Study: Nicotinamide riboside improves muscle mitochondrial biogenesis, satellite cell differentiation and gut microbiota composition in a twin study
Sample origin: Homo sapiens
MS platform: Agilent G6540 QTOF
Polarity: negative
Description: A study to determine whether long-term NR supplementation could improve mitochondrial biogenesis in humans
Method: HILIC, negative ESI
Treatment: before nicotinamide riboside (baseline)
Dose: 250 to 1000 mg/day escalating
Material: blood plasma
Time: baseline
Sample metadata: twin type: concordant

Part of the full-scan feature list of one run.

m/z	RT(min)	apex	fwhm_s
164.072	4.04	9.8e2	5
618.997	4.04	9.7e2	12
656.998	4.04	9.2e2	34
651.003	4.04	8.9e2	18
937.006	4.04	8.5e2	38
837.002	4.04	8.4e2	35
282.999	4.04	8.4e2	11
784.999	4.04	8.3e2	30
709.005	4.04	8.3e2	32
713.014	4.04	8.1e2	7
432.995	4.05	1.2e3	13
538.996	4.05	1.2e3	46
466.996	4.05	1.1e3	28
404.998	4.05	1.1e3	18
468.993	4.05	1.0e3	9
476.996	4.05	9.6e2	17
437.001	4.05	9.2e2	5
328.993	4.05	9.0e2	6
630.997	4.05	9.0e2	9
418.991	4.05	8.5e2	2
706.999	4.05	8.3e2	28
864.997	4.05	8.1e2	9
274.992	4.05	8.1e2	5
695.007	4.06	1.0e3	6
697.002	4.06	1.0e3	25
631.002	4.06	9.9e2	21
711.001	4.06	9.8e2	34
897.007	4.06	9.6e2	11
683.002	4.06	8.9e2	33
975.014	4.06	8.5e2	12
672.995	4.06	8.4e2	17
692.997	4.06	8.0e2	4
506.997	4.07	1.2e3	39
421.000	4.07	1.1e3	17
557.002	4.07	1.1e3	13
524.991	4.07	1.0e3	10
324.991	4.07	1.0e3	4
410.989	4.07	9.9e2	13
626.997	4.07	9.6e2	28
687.007	4.07	8.8e2	13
751.004	4.07	8.6e2	24
663.007	4.07	8.4e2	16
737.000	4.07	8.3e2	17
861.007	4.07	8.2e2	13
498.998	4.08	1.2e3	45
484.997	4.08	1.1e3	24
614.998	4.08	1.1e3	18
290.987	4.08	9.5e2	6
809.005	4.08	9.3e2	18
352.992	4.08	9.2e2	14
734.999	4.08	8.8e2	13
720.997	4.08	8.5e2	5
765.004	4.08	8.4e2	60
378.999	4.09	9.0e2	4
729.002	4.09	8.5e2	7
380.993	4.09	8.3e2	3
835.005	4.09	8.0e2	29
430.993	4.10	1.2e3	13
478.993	4.10	1.1e3	29
412.989	4.10	9.3e2	3
226.992	4.10	8.6e2	4
655.003	4.10	8.3e2	9
740.999	4.10	8.2e2	15
786.991	4.10	8.1e2	4
723.004	4.10	8.1e2	9
512.999	4.11	1.2e3	49
555.000	4.11	1.2e3	54
517.000	4.11	1.2e3	34
422.999	4.11	1.1e3	14
718.996	4.11	9.8e2	6
250.995	4.11	9.3e2	15
348.999	4.11	9.1e2	4
779.001	4.11	8.9e2	43
791.002	4.11	8.8e2	32
813.006	4.11	8.5e2	30
688.999	4.11	8.3e2	9
658.997	4.12	1.1e3	9
488.995	4.12	1.1e3	40
398.993	4.12	1.1e3	6
481.001	4.12	1.0e3	6
230.987	4.12	9.0e2	17
871.008	4.12	8.6e2	29
715.007	4.12	8.4e2	12
574.999	4.12	8.3e2	39
763.002	4.12	8.3e2	26
595.001	4.14	1.1e3	11
781.002	4.14	1.1e3	7
632.995	4.14	1.1e3	12
540.994	4.14	1.1e3	21
713.005	4.14	1.0e3	25
628.999	4.14	9.9e2	19
514.995	4.14	9.9e2	12
744.997	4.14	9.5e2	7
705.002	4.14	9.4e2	34
310.992	4.14	9.4e2	9
288.994	4.14	9.1e2	7
795.002	4.14	8.6e2	34
855.008	4.14	8.5e2	32
811.001	4.14	8.3e2	16
444.994	4.15	1.2e3	15
586.999	4.15	1.1e3	41
452.997	4.15	1.1e3	48
547.000	4.15	1.1e3	22
694.998	4.15	1.0e3	21
787.001	4.15	9.5e2	25
448.999	4.15	9.4e2	32
807.003	4.15	9.4e2	18
735.014	4.15	8.4e2	4
761.005	4.15	8.3e2	42
330.989	4.15	8.3e2	10
364.991	4.15	8.1e2	4
566.998	4.16	1.0e3	48
414.996	4.16	1.0e3	12
675.009	4.16	9.9e2	6
550.998	4.16	9.8e2	25
639.002	4.16	9.7e2	20
588.996	4.16	9.6e2	32
733.005	4.16	9.6e2	20
701.004	4.16	9.4e2	28
743.002	4.16	9.4e2	24
520.992	4.16	9.3e2	7
679.008	4.16	9.3e2	10
538.997	4.16	9.0e2	6
312.993	4.16	8.9e2	13
603.003	4.16	8.8e2	12
620.998	4.16	8.8e2	7
242.988	4.16	8.7e2	20
815.008	4.16	8.5e2	31
661.004	4.16	8.0e2	8
927.006	4.16	7.9e2	14
378.992	4.17	1.1e3	4
578.998	4.17	1.1e3	32
513.009	4.17	1.0e3	4
284.998	4.17	1.0e3	26
501.000	4.17	1.0e3	16
652.999	4.17	9.8e2	32
542.995	4.17	9.8e2	4
462.997	4.17	9.7e2	23
650.996	4.17	9.6e2	12
399.004	4.17	9.5e2	6
366.999	4.17	9.3e2	8
559.000	4.17	9.3e2	10
649.001	4.17	9.2e2	35
132.868	4.17	9.0e2	6
861.010	4.17	8.9e2	11
891.009	4.17	8.4e2	31
827.014	4.17	8.1e2	14
494.996	4.18	1.2e3	6
458.991	4.18	1.2e3	9
388.994	4.18	1.1e3	15
384.993	4.18	1.1e3	8
346.995	4.18	1.1e3	5
348.994	4.18	1.0e3	7
434.999	4.18	9.9e2	6
320.995	4.18	9.8e2	21
386.988	4.18	9.7e2	13
703.002	4.18	9.4e2	29
666.999	4.18	9.0e2	30
797.004	4.18	8.7e2	17
721.005	4.18	8.3e2	20
789.003	4.18	8.1e2	23
528.997	4.19	1.0e3	7
801.001	4.19	9.7e2	15
486.998	4.19	9.6e2	14
424.991	4.19	9.4e2	15
669.003	4.19	8.9e2	17
370.999	4.19	8.6e2	10
630.989	4.19	8.3e2	6
685.000	4.19	8.0e2	31
382.998	4.20	1.1e3	25
526.997	4.20	1.0e3	23
569.001	4.20	9.6e2	24
663.001	4.20	9.4e2	12
749.002	4.20	9.0e2	26
869.009	4.20	8.4e2	39
450.994	4.21	1.1e3	12
378.999	4.21	1.1e3	7
274.996	4.21	1.1e3	15
256.987	4.21	9.6e2	30
755.007	4.21	9.5e2	21
338.993	4.21	9.3e2	18
621.004	4.21	8.7e2	6
298.996	4.21	8.6e2	12
944.996	4.21	8.0e2	15
657.005	4.21	8.0e2	4
203.083	4.22	1.2e3	2
332.997	4.22	1.2e3	15
226.995	4.22	1.0e3	26
446.993	4.22	9.8e2	29
436.998	4.22	9.8e2	3
317.005	4.22	9.7e2	7
628.996	4.22	9.5e2	4
729.007	4.22	9.2e2	28
516.992	4.22	9.2e2	6
593.002	4.22	8.2e2	9
352.993	4.22	8.0e2	7
581.001	4.23	1.2e3	55
480.995	4.23	1.2e3	8
494.991	4.23	1.1e3	7
362.993	4.23	1.1e3	11
572.997	4.23	1.1e3	20
432.999	4.23	1.1e3	12
596.997	4.23	9.7e2	14
643.000	4.23	9.6e2	9
394.986	4.23	9.3e2	11
502.999	4.23	9.1e2	13
370.991	4.23	9.0e2	9
402.992	4.23	8.6e2	7
757.004	4.23	8.5e2	47
915.007	4.23	8.3e2	10
799.010	4.23	8.2e2	11
875.011	4.23	8.1e2	13
763.017	4.23	8.0e2	5
741.003	4.23	7.9e2	12
296.996	4.24	9.4e2	19
414.998	4.24	9.0e2	20
599.006	4.24	8.4e2	6
793.004	4.24	8.1e2	13
538.990	4.24	8.0e2	5
344.989	4.25	1.2e3	6
614.991	4.25	1.2e3	10
594.990	4.25	9.3e2	9
771.009	4.25	9.1e2	17
468.994	4.25	8.2e2	4
568.993	4.26	1.0e3	4
368.991	4.26	1.0e3	21
546.999	4.26	9.9e2	21
619.006	4.26	9.0e2	3
693.003	4.26	8.4e2	12
426.996	4.26	8.3e2	8
687.008	4.26	8.0e2	4
312.991	4.26	7.9e2	10
564.990	4.27	9.1e2	7
490.991	4.27	8.5e2	4
476.994	4.27	8.4e2	24
971.008	4.27	8.2e2	4
332.995	4.28	1.1e3	10
630.999	4.28	9.3e2	7
598.994	4.28	8.9e2	9
668.998	4.28	8.5e2	16
344.984	4.28	8.2e2	4
410.989	4.29	9.9e2	4
366.997	4.29	9.2e2	5
236.980	4.29	7.9e2	11
432.996	4.30	1.1e3	16
450.990	4.30	1.1e3	21
570.998	4.30	9.4e2	16
460.997	4.30	9.2e2	4
769.005	4.30	9.1e2	44
519.000	4.30	8.7e2	8
558.999	4.30	8.4e2	17
318.983	4.31	1.1e3	8
434.994	4.31	1.1e3	21
464.999	4.31	9.3e2	20
622.997	4.31	9.0e2	21
398.997	4.31	8.2e2	4
342.994	4.32	9.7e2	4
719.007	4.32	9.5e2	42
686.997	4.32	8.9e2	19
727.004	4.32	8.5e2	16
348.990	4.32	8.2e2	7
697.009	4.32	8.0e2	9
817.006	4.32	8.0e2	21
436.995	4.33	1.1e3	4
388.998	4.33	1.1e3	9
611.000	4.33	9.3e2	22
774.998	4.33	8.7e2	7
484.989	4.33	8.7e2	4
753.007	4.33	8.1e2	19
416.997	4.34	1.2e3	18
583.002	4.34	9.7e2	9
615.001	4.34	9.7e2	22
392.988	4.34	8.5e2	18
552.998	4.35	1.1e3	69
504.997	4.35	9.9e2	17
524.999	4.35	9.2e2	9
887.011	4.35	8.6e2	16
579.003	4.36	1.1e3	9
643.003	4.36	1.0e3	14
180.989	4.36	9.4e2	13
250.997	4.36	8.3e2	2
500.994	4.37	1.2e3	18
400.994	4.37	1.1e3	18
426.992	4.37	9.9e2	15
603.001	4.37	9.8e2	12
634.999	4.37	9.1e2	25
723.023	4.37	8.5e2	5
391.002	4.38	1.1e3	5
356.994	4.38	1.1e3	4
168.990	4.38	9.8e2	7
691.000	4.38	9.1e2	39
678.998	4.38	8.5e2	9
224.997	4.38	8.2e2	17
318.987	4.39	1.2e3	12
641.000	4.39	1.1e3	17
394.991	4.39	1.1e3	7
767.011	4.39	8.0e2	6
600.998	4.40	1.1e3	36
352.991	4.40	9.4e2	12
496.998	4.40	8.9e2	30
648.999	4.40	8.7e2	20
659.004	4.40	8.3e2	9
743.004	4.40	8.2e2	10
406.996	4.41	1.2e3	10
302.990	4.41	1.1e3	18
438.995	4.41	1.1e3	17
502.990	4.41	1.1e3	6
793.005	4.41	1.0e3	11
594.994	4.41	1.0e3	12
597.001	4.41	9.3e2	17
669.007	4.41	9.2e2	4
806.998	4.41	8.7e2	12
424.987	4.41	8.5e2	7
346.996	4.42	1.1e3	14
651.008	4.42	1.0e3	13
536.994	4.42	9.6e2	3
555.001	4.42	9.5e2	17
322.997	4.42	9.4e2	21
518.999	4.42	9.4e2	9
467.000	4.42	9.4e2	7
645.000	4.42	9.2e2	12
654.996	4.42	8.5e2	18
576.999	4.42	8.3e2	10
568.993	4.42	8.1e2	6
837.007	4.42	8.0e2	9
620.997	4.42	8.0e2	21
632.998	4.43	1.1e3	15
334.995	4.43	1.1e3	9
540.996	4.43	1.0e3	12
390.997	4.43	1.0e3	11
494.993	4.43	9.2e2	10
718.997	4.43	8.6e2	10
708.998	4.43	8.2e2	10
544.998	4.43	8.0e2	6
689.000	4.43	7.9e2	11
473.000	4.44	9.8e2	14
456.997	4.44	9.3e2	5
480.999	4.44	8.9e2	18
448.995	4.44	8.8e2	12
638.998	4.44	8.8e2	24
736.993	4.44	8.8e2	6
709.007	4.44	8.7e2	4
680.999	4.44	8.3e2	11
607.003	4.44	8.2e2	10
532.998	4.45	1.1e3	18
738.999	4.45	9.7e2	31
348.995	4.45	9.5e2	5
657.000	4.45	8.8e2	15
731.005	4.45	8.4e2	6
783.004	4.45	8.3e2	15
626.999	4.45	8.3e2	14
933.008	4.45	8.1e2	19
542.998	4.46	1.1e3	18
420.996	4.46	1.0e3	24
350.995	4.46	9.7e2	15
252.992	4.46	9.6e2	22
482.997	4.46	9.2e2	15
767.002	4.46	9.2e2	16
608.998	4.46	9.0e2	13
280.988	4.46	8.9e2	12
512.995	4.46	8.5e2	12
458.993	4.47	1.1e3	15
628.999	4.47	9.4e2	15
340.999	4.47	9.4e2	9
318.993	4.47	9.2e2	7
472.992	4.47	9.1e2	8
735.005	4.47	9.1e2	8
468.996	4.47	8.2e2	17
454.996	4.48	1.3e3	7
442.994	4.48	9.1e2	21
601.001	4.48	8.7e2	6
777.000	4.48	8.5e2	15
536.999	4.48	8.1e2	9
344.988	4.49	1.1e3	12
418.988	4.49	1.1e3	6
619.000	4.49	9.4e2	17
616.998	4.49	8.9e2	14
466.998	4.49	8.9e2	6
829.003	4.49	8.8e2	16
384.995	4.49	8.6e2	15
587.000	4.49	8.5e2	9
354.998	4.49	8.5e2	7
338.992	4.49	8.3e2	8
300.992	4.50	9.9e2	12
410.992	4.50	8.5e2	6
877.009	4.50	7.9e2	11
333.000	4.51	1.1e3	6
588.997	4.51	9.8e2	18
296.999	4.51	9.3e2	12
661.000	4.51	9.3e2	6
715.002	4.51	9.2e2	21
394.990	4.51	8.6e2	5
667.002	4.51	8.5e2	13
807.004	4.51	8.5e2	2
744.996	4.51	8.3e2	7
556.996	4.51	8.0e2	24
737.002	4.52	1.0e3	17
380.997	4.52	9.9e2	9
307.000	4.52	9.2e2	10
562.991	4.52	8.6e2	6
